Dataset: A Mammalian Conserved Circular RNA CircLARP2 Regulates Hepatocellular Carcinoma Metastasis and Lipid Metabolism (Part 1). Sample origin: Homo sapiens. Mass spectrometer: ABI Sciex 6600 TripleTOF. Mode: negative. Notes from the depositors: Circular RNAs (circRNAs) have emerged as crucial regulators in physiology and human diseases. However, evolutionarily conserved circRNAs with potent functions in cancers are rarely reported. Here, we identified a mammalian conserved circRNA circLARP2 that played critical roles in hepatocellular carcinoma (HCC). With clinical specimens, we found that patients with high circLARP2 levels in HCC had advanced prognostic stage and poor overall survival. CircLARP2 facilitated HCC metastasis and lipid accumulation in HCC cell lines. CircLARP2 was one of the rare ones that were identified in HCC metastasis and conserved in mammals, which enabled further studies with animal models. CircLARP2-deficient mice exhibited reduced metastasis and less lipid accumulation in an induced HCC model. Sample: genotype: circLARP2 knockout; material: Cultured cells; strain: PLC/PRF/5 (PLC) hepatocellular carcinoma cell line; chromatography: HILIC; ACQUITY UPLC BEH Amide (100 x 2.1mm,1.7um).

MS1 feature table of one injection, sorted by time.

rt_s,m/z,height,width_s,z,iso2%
457,632.087,1.9e3,6,-,-
457,668.022,1.9e3,6,-,-
457,669.023,3.6e3,3,-,-
457,949.099,2.5e3,4,-,-
457,768.133,1.5e3,3,-,-
457,443.054,1.5e3,4,-,-
457,688.966,1.5e3,4,-,-
457,440.038,1.4e3,9,-,-
458,285.072,5.9e3,3,-,-
458,540.055,5.4e3,18,-,-
458,475.087,1.5e3,3,-,-
458,910.057,1.5e3,3,-,-
459,325.030,2.0e3,7,-,-
459,415.043,1.4e3,10,-,-
459,608.080,7.6e3,8,-,-
459,380.013,5.5e3,5,-,-
459,61.018,5.1e3,5,-,-
459,647.065,5.0e3,4,-,-
459,684.051,2.2e3,4,-,-
459,370.049,1.9e3,5,-,-
459,549.023,1.8e3,5,-,-
459,138.979,1.5e3,10,-,-
459,388.063,1.5e3,4,-,-
460,835.284,7.6e3,3,1,-
460,402.075,4.8e3,5,-,-
460,647.106,4.1e3,8,-,-
460,195.050,3.2e3,7,-,-
460,553.048,3.2e3,6,-,-
460,495.039,3.0e3,7,-,-
460,115.004,2.3e3,12,-,-
460,544.078,1.9e3,8,-,-
460,614.102,1.8e3,5,-,-
460,541.056,1.7e3,8,-,-
460,533.033,1.3e3,3,-,-
460,554.042,1.2e3,5,-,-
460,412.046,1.2e3,5,-,-
460,583.062,1.2e3,7,-,-
461,566.123,4.2e3,5,-,-
461,275.122,3.8e3,4,-,-
461,558.068,2.8e3,9,-,-
461,291.084,1.8e3,5,-,-
461,168.030,1.8e3,6,-,-
461,538.049,1.7e3,5,-,-
461,610.136,1.1e3,4,-,-
461,313.047,5.4e3,6,-,-
461,417.008,3.9e3,6,1,-
461,260.040,3.4e3,4,-,-
461,503.133,2.9e3,4,-,-
461,76.969,2.9e3,25,-,-
461,425.078,2.8e3,8,-,-
461,432.090,2.6e3,7,-,-
461,199.000,2.2e3,3,-,-
461,609.087,2.1e3,11,-,-
461,809.159,2.0e3,5,-,-
461,188.961,1.7e3,6,-,-
461,661.070,1.6e3,7,-,-
461,227.069,1.1e3,3,-,-
461,632.070,1.1e3,6,-,-
462,497.103,5.0e3,6,-,-
462,273.039,3.1e3,10,-,-
462,399.976,2.5e3,8,-,-
462,670.094,2.4e3,5,1,-
462,296.038,2.4e3,10,-,-
462,481.070,2.4e3,8,-,-
462,435.045,2.2e3,4,-,-
462,368.060,1.9e3,8,-,-
462,204.034,1.7e3,11,-,-
462,578.046,1.1e3,5,-,-
463,524.115,8.7e3,4,1,-
463,554.128,8.5e3,4,1,-
463,469.056,8.0e3,4,-,-
463,497.099,4.0e3,6,-,-
463,536.070,3.5e3,3,-,-
463,939.118,3.3e3,4,1,-
463,472.061,3.1e3,4,-,-
463,469.551,2.7e3,4,-,-
463,424.047,2.1e3,9,-,-
463,282.041,1.6e3,10,-,-
463,961.103,1.3e3,4,-,-
463,553.143,1.1e3,6,-,-
463,446.108,8.2e3,5,-,-
463,408.126,4.6e3,4,1,-
463,483.086,2.9e3,5,1,-
463,327.004,1.4e3,9,-,-
463,674.067,1.3e3,4,-,-
464,564.215,4.4e3,4,-,-
464,1199.551,3.7e3,3,-,-
464,331.042,3.3e3,7,-,-
464,390.115,2.0e3,4,-,-
464,447.120,1.9e3,4,-,-
464,358.126,1.7e3,8,-,-
464,236.988,1.4e3,7,-,-
464,344.111,1.4e3,8,-,-
464,364.084,1.2e3,5,-,-
464,94.980,1.1e3,23,-,-
465,61.988,8.7e3,23,-,-
465,629.136,6.3e3,3,-,-
465,346.124,2.0e3,7,-,-
465,146.047,1.8e3,5,-,-
465,550.199,1.5e3,4,-,-
